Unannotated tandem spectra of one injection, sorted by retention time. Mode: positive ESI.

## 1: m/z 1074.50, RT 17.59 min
strong (>30%): 534.300 1057.508
medium (5-30%): 518.333 535.308 584.317 1051.701 1052.637 1055.849 1058.465 1058.519 1065.600 1069.500 1070.496 1071.503

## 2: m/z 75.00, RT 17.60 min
strong (>30%): 59.050
medium (5-30%): 51.022 53.003 53.042 58.061 60.053 60.081 61.028 65.040 69.045 70.064 72.046 73.062
weak (<5%): 55.023

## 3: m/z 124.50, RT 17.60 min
strong (>30%): 58.064 91.054 118.085 119.085
medium (5-30%): 59.049 65.038 73.065 77.038 79.053 93.061 103.053 115.052 117.069 120.088

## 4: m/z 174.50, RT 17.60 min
strong (>30%): 105.068 117.060 135.042 135.104 149.022 156.080 158.153 163.118
medium (5-30%): 73.065 79.055 133.063 159.078 162.111 163.036

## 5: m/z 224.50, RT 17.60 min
strong (>30%): 149.023 159.066 165.054 205.158 220.182
medium (5-30%): 93.069 129.068 145.101 177.057 206.160 207.161 209.103 215.147 217.112

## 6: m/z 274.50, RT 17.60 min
strong (>30%): 149.025
medium (5-30%): 150.028 205.088 256.301
weak (<5%): 57.071 81.071 121.029 135.118 201.050 213.155 249.191 253.183 257.308 270.317

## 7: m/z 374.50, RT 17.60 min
strong (>30%): 147.080 148.084
medium (5-30%): 119.085 149.023 335.288 341.251 349.133 351.203 355.076 363.156 365.169 367.191 371.116 372.118

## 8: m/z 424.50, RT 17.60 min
strong (>30%): 59.060 147.081 185.122 371.256 383.292 385.308 406.268 407.188 407.275 414.208 419.314 420.325
medium (5-30%): 410.308 414.291

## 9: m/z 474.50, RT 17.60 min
strong (>30%): 104.108 184.074
medium (5-30%): 86.098 125.000 185.077 258.112 313.277
weak (<5%): 105.112 166.064 186.080 314.281 341.019 419.257 445.124

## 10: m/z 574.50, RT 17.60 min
strong (>30%): 441.102 442.110 496.341 518.321 521.252 525.242 553.347 559.207 560.204 560.310 568.344 569.326 570.342 571.333

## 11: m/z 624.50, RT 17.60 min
strong (>30%): 355.070 534.290 610.181 611.187 612.182 616.176 617.180
medium (5-30%): 221.082 266.999 356.073 475.220 518.318 535.301 613.279

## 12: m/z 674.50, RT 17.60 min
strong (>30%): 147.081 349.135 534.291
medium (5-30%): 148.083 341.019 350.132 371.112 387.088 429.088 535.301 616.170 617.186 654.150 672.445

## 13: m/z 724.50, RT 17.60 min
strong (>30%): 371.115 387.090
medium (5-30%): 147.079 349.134 372.123 388.093 389.086 534.290 535.292 706.409 708.425 709.398 719.242 720.253

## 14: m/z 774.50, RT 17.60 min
strong (>30%): 534.300 535.307 758.217
medium (5-30%): 387.094 414.195 608.228 753.478 754.496 759.227 760.224 760.456 761.220 764.472 771.445

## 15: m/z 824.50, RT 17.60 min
strong (>30%): 518.324 534.300 535.303
medium (5-30%): 459.248 475.218 496.345 519.328 536.292 566.520 806.546 809.410 810.465 812.502 817.416

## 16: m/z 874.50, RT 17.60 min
strong (>30%): 534.297
medium (5-30%): 475.225 518.327 521.247 535.303 536.298 853.524 858.597 863.541 864.551 866.603 867.510 868.496 871.491

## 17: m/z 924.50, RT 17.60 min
strong (>30%): 518.327 534.294 535.294
medium (5-30%): 475.235 496.351 536.299 828.260 901.472 908.488 916.516 919.432 921.488 922.021 922.544

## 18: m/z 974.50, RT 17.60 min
strong (>30%): 534.299 616.176 964.309 965.300
medium (5-30%): 518.323 535.303 614.186 617.178 618.173 960.575 961.458 962.304 966.332 967.320

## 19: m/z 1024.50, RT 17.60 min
strong (>30%): 534.293
medium (5-30%): 475.227 518.323 535.294 536.296 1001.501 1004.350 1006.581 1007.904 1010.092 1013.656 1014.644 1015.650 1020.515

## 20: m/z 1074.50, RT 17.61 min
strong (>30%): 534.292 535.295 1057.509 1058.507
medium (5-30%): 518.320 536.294 1053.484 1055.581 1056.647 1059.501 1063.636 1065.832 1066.943 1070.496

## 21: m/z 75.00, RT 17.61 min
strong (>30%): 59.050 69.045
medium (5-30%): 53.002 60.047 60.080 61.030 67.057 70.065 72.081 73.066
weak (<5%): 51.025 55.053 58.066

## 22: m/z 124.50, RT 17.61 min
strong (>30%): 58.065 91.053 118.085 119.084
medium (5-30%): 59.048 65.038 73.063 77.038 103.053 104.062 115.053 117.068 120.087 121.027

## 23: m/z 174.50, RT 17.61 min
strong (>30%): 73.064 135.045 149.025 158.155
medium (5-30%): 93.066 105.069 115.053 117.064 135.105 157.090 161.098 162.109 163.037 171.038

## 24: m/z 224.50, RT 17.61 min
strong (>30%): 149.025 205.160
medium (5-30%): 91.054 93.071 95.085 141.003 159.066 165.055 177.129 206.161 209.150 217.112 219.177 220.182

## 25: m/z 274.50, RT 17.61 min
strong (>30%): 149.022
medium (5-30%): 150.026 205.086 249.183 256.298 270.285
weak (<5%): 57.069 121.028 133.098 201.045 253.178 255.192 257.300 264.206

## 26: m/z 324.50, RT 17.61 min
strong (>30%): 147.080
medium (5-30%): 119.085 148.082 304.298
weak (<5%): 209.118 237.111 277.214 305.303

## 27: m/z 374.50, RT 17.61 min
strong (>30%): 147.079 148.083
medium (5-30%): 119.084 149.022 333.275 349.131 351.202 352.226 353.215 363.159 365.282 367.192 371.113 372.116

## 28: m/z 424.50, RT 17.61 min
strong (>30%): 59.061 147.080 185.120 223.142 385.303 407.188 409.290 414.209 419.320
medium (5-30%): 373.180 389.267 401.301 414.296 421.232

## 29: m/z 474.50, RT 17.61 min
strong (>30%): 104.107 184.074
medium (5-30%): 86.097 125.000 185.077 258.110 313.275 341.020 445.122
weak (<5%): 166.063 314.276 419.256 429.086 459.350

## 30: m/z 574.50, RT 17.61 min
strong (>30%): 403.142 441.099 496.334 518.314 521.241 525.237 559.201 560.192 560.311 567.337 568.335 569.325 570.335 571.330

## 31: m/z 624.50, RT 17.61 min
strong (>30%): 355.068 534.294 610.180 611.183 612.177 616.173
medium (5-30%): 221.084 356.069 475.221 535.304 605.331 608.230 613.177 617.175

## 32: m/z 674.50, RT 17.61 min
strong (>30%): 147.080 349.135 534.296
medium (5-30%): 148.082 341.020 350.138 371.120 387.095 429.090 475.216 535.300 616.173 617.169 657.351

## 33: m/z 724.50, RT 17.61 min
strong (>30%): 371.119 387.090
medium (5-30%): 147.080 349.137 372.120 388.094 389.088 534.295 704.382 709.419 713.232 714.240 719.241 720.265

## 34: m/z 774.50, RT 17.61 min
strong (>30%): 534.294 753.490 758.221
medium (5-30%): 387.092 414.202 535.297 754.445 758.418 759.222 760.216 760.375 761.235 763.482 765.332

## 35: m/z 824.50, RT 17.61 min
strong (>30%): 518.322 534.296
medium (5-30%): 387.090 475.219 496.339 519.328 535.298 536.297 804.549 805.431 815.397 815.454 818.568 821.518

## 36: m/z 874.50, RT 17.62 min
strong (>30%): 534.292
medium (5-30%): 518.319 519.325 535.304 536.295 543.229 579.543 678.381 833.321 857.546 858.697 864.476 869.435 871.374

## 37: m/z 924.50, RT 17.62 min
strong (>30%): 534.294 535.297
medium (5-30%): 518.314 536.300 584.307 770.313 903.482 907.309 908.496 910.632 915.556 918.537 921.472 922.014

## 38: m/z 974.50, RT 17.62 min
strong (>30%): 534.298 616.179 617.181 964.305 965.304
medium (5-30%): 496.342 518.327 535.301 536.294 614.184 951.467 962.125 966.307 967.326

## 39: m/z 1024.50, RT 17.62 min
strong (>30%): 534.293
medium (5-30%): 496.343 518.323 535.299 536.304 1001.271 1001.570 1003.527 1005.551 1008.628 1010.068 1013.670 1014.650 1015.636

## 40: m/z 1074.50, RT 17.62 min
strong (>30%): 534.293 1055.568 1057.489 1058.483 1059.518
medium (5-30%): 519.321 535.301 536.301 1053.611 1056.626 1056.718 1061.569 1064.647 1065.628

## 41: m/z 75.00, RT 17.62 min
strong (>30%): 59.050
medium (5-30%): 53.003 53.040 56.049 58.028 58.064 60.052 60.083 61.036 67.056 69.046 70.063 72.082
weak (<5%): 73.063

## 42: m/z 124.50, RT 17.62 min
strong (>30%): 58.065 91.053 118.086 119.085
medium (5-30%): 59.049 59.071 65.037 73.064 77.038 103.055 115.055 117.070 120.088 122.096

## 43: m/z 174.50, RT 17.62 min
strong (>30%): 135.046 149.025 158.155
medium (5-30%): 73.065 105.070 117.070 121.100 133.068 135.101 157.093 158.099 162.116 163.128 170.095

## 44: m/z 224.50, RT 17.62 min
strong (>30%): 77.039 91.055 93.071 149.023 205.160 220.185
medium (5-30%): 55.055 69.069 81.070 95.086 105.068 119.087 159.065 217.111

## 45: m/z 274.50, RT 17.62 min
strong (>30%): 149.022
medium (5-30%): 150.025 205.085 249.185 256.298
weak (<5%): 57.069 121.028 201.045 253.185 257.303 263.198 266.153 270.312 271.196

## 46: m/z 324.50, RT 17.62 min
strong (>30%): 147.079
medium (5-30%): 119.084 148.083 304.299
weak (<5%): 277.216

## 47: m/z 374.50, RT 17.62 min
strong (>30%): 147.079 148.082
medium (5-30%): 119.085 149.022 149.086 259.173 327.247 349.132 351.209 352.218 355.069 363.158 367.185 371.114

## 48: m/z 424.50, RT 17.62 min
strong (>30%): 59.061 147.080 371.262 385.309 389.278 402.337 403.244 407.196 407.279 409.295 411.300 414.201 419.319
medium (5-30%): 357.247

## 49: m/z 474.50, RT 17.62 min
strong (>30%): 104.107 184.073
medium (5-30%): 86.097 125.000 185.077 258.112 313.275 341.019 445.120
weak (<5%): 166.062 419.258 429.085 437.327 459.356

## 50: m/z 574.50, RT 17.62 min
strong (>30%): 403.144 441.102 496.338 518.312 521.246 522.247 525.234 559.195 560.205 561.329 565.359 568.335 569.318 570.317

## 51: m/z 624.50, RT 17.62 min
strong (>30%): 355.069 534.298 610.189 611.186 612.176 616.178 617.181
medium (5-30%): 221.085 356.072 371.116 535.304 603.324 613.184 613.267

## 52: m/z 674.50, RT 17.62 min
strong (>30%): 147.082 349.138 534.303
medium (5-30%): 148.085 350.142 371.115 387.092 429.092 475.212 616.184 651.439 660.374 663.413 672.341

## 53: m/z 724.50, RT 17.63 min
strong (>30%): 371.122 387.093
medium (5-30%): 147.082 349.135 372.122 388.096 389.095 398.231 534.298 709.411 713.301 718.387 719.255 720.254

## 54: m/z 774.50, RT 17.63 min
strong (>30%): 414.197 534.298 535.300 753.468 758.223
medium (5-30%): 387.089 407.196 751.468 752.471 754.466 755.461 759.251 761.231 767.493

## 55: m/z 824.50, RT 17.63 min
strong (>30%): 518.320 534.291
medium (5-30%): 496.342 497.336 519.325 535.295 584.316 804.573 808.568 815.261 818.378 820.366 820.571 821.412

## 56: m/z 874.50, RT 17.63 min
strong (>30%): 534.292
medium (5-30%): 518.318 535.301 536.302 738.353 857.559 858.484 860.470 862.529 863.438 866.462 869.528 870.519 872.508

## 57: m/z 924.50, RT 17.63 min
strong (>30%): 534.300
medium (5-30%): 518.327 535.310 536.303 559.207 901.568 906.470 908.260 913.580 914.566 916.547 919.447 922.014 922.300

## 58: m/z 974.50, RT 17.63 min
strong (>30%): 534.303 616.178 617.188 964.300 965.316
medium (5-30%): 518.325 535.305 614.181 618.184 957.503 958.546 962.307 965.907 966.318

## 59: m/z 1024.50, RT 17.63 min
strong (>30%): 534.294 535.303
medium (5-30%): 496.336 518.325 537.301 584.327 1003.259 1008.062 1010.001 1013.668 1014.259 1015.635 1019.627 1022.611

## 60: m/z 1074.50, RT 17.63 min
strong (>30%): 534.290 1057.490 1058.493
medium (5-30%): 535.295 536.293 584.304 1050.774 1055.429 1055.726 1059.488 1060.503 1062.405 1069.478 1070.487

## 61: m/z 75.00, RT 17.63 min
strong (>30%): 59.050
medium (5-30%): 53.003 55.054 56.048 60.047 60.082 61.028 69.046 72.082 73.067
weak (<5%): 53.040 58.031 65.040 67.053

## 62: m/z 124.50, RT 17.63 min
strong (>30%): 58.064 59.049 65.038 91.054 118.087 119.086
medium (5-30%): 59.071 72.081 73.065 77.038 114.090 115.054 117.071 120.089

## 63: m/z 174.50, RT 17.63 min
strong (>30%): 135.046 149.025 158.155
medium (5-30%): 59.049 73.066 105.071 107.052 133.065 135.103 158.102 162.117 163.040 165.087 170.098

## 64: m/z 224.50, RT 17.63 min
strong (>30%): 149.022 205.159
medium (5-30%): 79.053 93.071 129.065 145.100 159.064 161.094 165.057 177.126 207.155 217.106 219.168 220.182

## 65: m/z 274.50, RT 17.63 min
strong (>30%): 149.022
medium (5-30%): 150.025 205.083 256.298
weak (<5%): 57.068 189.162 201.044 239.155 249.183 253.181 255.191 257.305 261.208 270.282

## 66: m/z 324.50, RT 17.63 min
strong (>30%): 147.080 148.082
medium (5-30%): 119.086 304.299
weak (<5%): 277.217 305.304

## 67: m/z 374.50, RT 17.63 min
strong (>30%): 147.081 148.084
medium (5-30%): 119.085 149.023 149.087 259.169 349.133 351.202 352.229 355.069 367.190 371.118 372.123
weak (<5%): 335.282

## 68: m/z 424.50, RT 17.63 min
strong (>30%): 59.061 147.080 149.026 185.118 319.290 385.307 389.268 407.190 409.282 413.250 414.202 420.349
medium (5-30%): 331.261 361.274

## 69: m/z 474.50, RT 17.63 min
strong (>30%): 104.105 184.072
medium (5-30%): 86.095 124.999 185.075 313.272
weak (<5%): 258.110 314.276 341.019 419.253 429.087 437.318 445.119 459.347

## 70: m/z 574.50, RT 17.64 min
strong (>30%): 403.146 441.106 496.334 518.329 521.244 522.244 525.244 559.201 560.203 560.309 561.322 568.333 569.324 570.333

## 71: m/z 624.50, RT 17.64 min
strong (>30%): 355.071 534.295 610.183 611.189 612.185 616.175 617.182
medium (5-30%): 221.084 356.070 371.112 601.255 608.225 614.184 618.411

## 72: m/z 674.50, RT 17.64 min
strong (>30%): 147.081 349.138 534.297
medium (5-30%): 148.085 350.141 371.119 387.097 429.090 616.175 617.177 657.375 663.435 665.398 672.145

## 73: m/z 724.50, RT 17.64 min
strong (>30%): 349.134 371.115 387.091 388.091
medium (5-30%): 147.079 372.118 389.084 398.223 534.296 697.263 707.412 711.372 715.518 719.237

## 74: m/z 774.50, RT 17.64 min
strong (>30%): 387.091 414.202 534.293 535.293 752.484 753.463 758.221 759.229 760.225 763.232 763.414 765.447 768.432
medium (5-30%): 760.362

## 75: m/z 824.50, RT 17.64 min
strong (>30%): 518.323 534.292
medium (5-30%): 475.211 519.327 535.301 536.293 801.401 802.370 807.494 808.507 814.437 815.474 817.417 818.537

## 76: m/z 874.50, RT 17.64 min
strong (>30%): 534.295
medium (5-30%): 518.321 519.322 521.256 535.304 536.312 584.314 851.320 859.469 860.513 861.469 862.486 868.515 871.504

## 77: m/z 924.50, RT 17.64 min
strong (>30%): 534.294 535.300
medium (5-30%): 475.224 518.316 536.298 694.372 906.488 907.292 908.268 911.540 915.497 917.556 921.435 922.009

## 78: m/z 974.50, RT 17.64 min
strong (>30%): 534.296 616.176 617.180 964.304 965.309
medium (5-30%): 496.339 518.324 535.296 614.172 618.183 963.568 965.041 966.316 966.571

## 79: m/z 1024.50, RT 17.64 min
strong (>30%): 534.292
medium (5-30%): 496.346 518.321 535.291 536.297 1001.566 1002.531 1003.529 1004.607 1007.694 1010.651 1013.684 1014.651 1015.493

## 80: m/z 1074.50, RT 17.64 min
strong (>30%): 534.290 1057.492
medium (5-30%): 475.213 535.305 1053.607 1056.706 1057.730 1058.510 1059.496 1067.571 1069.263 1069.577 1070.484 1071.537

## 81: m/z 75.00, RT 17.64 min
strong (>30%): 59.051
medium (5-30%): 50.019 53.004 53.040 58.033 58.070 60.046 61.030 69.046 72.047 72.082
weak (<5%): 51.023 60.083 70.065

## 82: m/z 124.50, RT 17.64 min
strong (>30%): 91.055 119.086
medium (5-30%): 58.067 59.050 65.040 72.083 73.065 77.038 93.064 115.054 117.072 118.088 120.089 122.096

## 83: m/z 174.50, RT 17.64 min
strong (>30%): 135.044 149.024 158.155
medium (5-30%): 59.050 73.065 93.069 105.069 117.058 133.064 151.108 158.100 162.114 163.125 171.150

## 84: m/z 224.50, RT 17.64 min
strong (>30%): 149.022 205.158 220.183
medium (5-30%): 77.038 93.067 135.115 159.067 165.056 166.056 177.128 207.163 212.112 217.104 219.174

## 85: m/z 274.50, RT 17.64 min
strong (>30%): 149.023
medium (5-30%): 121.028 150.027 205.084 256.301 270.278
weak (<5%): 57.069 133.098 201.045 251.180 255.194 257.300 265.109 265.209

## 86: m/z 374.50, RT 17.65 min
strong (>30%): 147.081 148.084
medium (5-30%): 119.085 149.024 259.169 335.287 349.137 351.202 353.206 355.070 363.160 365.279 371.115 372.124

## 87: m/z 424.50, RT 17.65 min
strong (>30%): 59.060 147.079 319.283 371.117 407.189 414.200 414.303
medium (5-30%): 133.096 149.023 151.094 389.272 406.276 419.319 421.260

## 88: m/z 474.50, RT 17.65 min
strong (>30%): 184.072
medium (5-30%): 104.106 124.998 185.075 313.273 341.014 445.117 459.353
weak (<5%): 86.095 147.067 258.108 419.254 429.089 437.323

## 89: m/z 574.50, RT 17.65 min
strong (>30%): 403.139 441.097 521.246 522.251 557.275 559.203 559.305 560.311 561.317 563.286 563.333 568.337 569.319 570.330

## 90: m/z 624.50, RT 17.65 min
strong (>30%): 355.069 534.299 610.187 611.185 616.175
medium (5-30%): 221.084 356.071 357.072 535.300 607.354 612.181 613.182 615.210 617.181

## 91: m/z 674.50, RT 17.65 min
strong (>30%): 147.080 349.137 534.293 616.170
medium (5-30%): 148.082 350.140 371.120 387.089 429.088 651.353 655.386 659.361 660.363 669.358

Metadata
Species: Homo sapiens
Instrument: TripleTOF 5600+
Material: serum
Method: SWATH positive mode
Clinical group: NASH with hepatocellular carcinoma
Project: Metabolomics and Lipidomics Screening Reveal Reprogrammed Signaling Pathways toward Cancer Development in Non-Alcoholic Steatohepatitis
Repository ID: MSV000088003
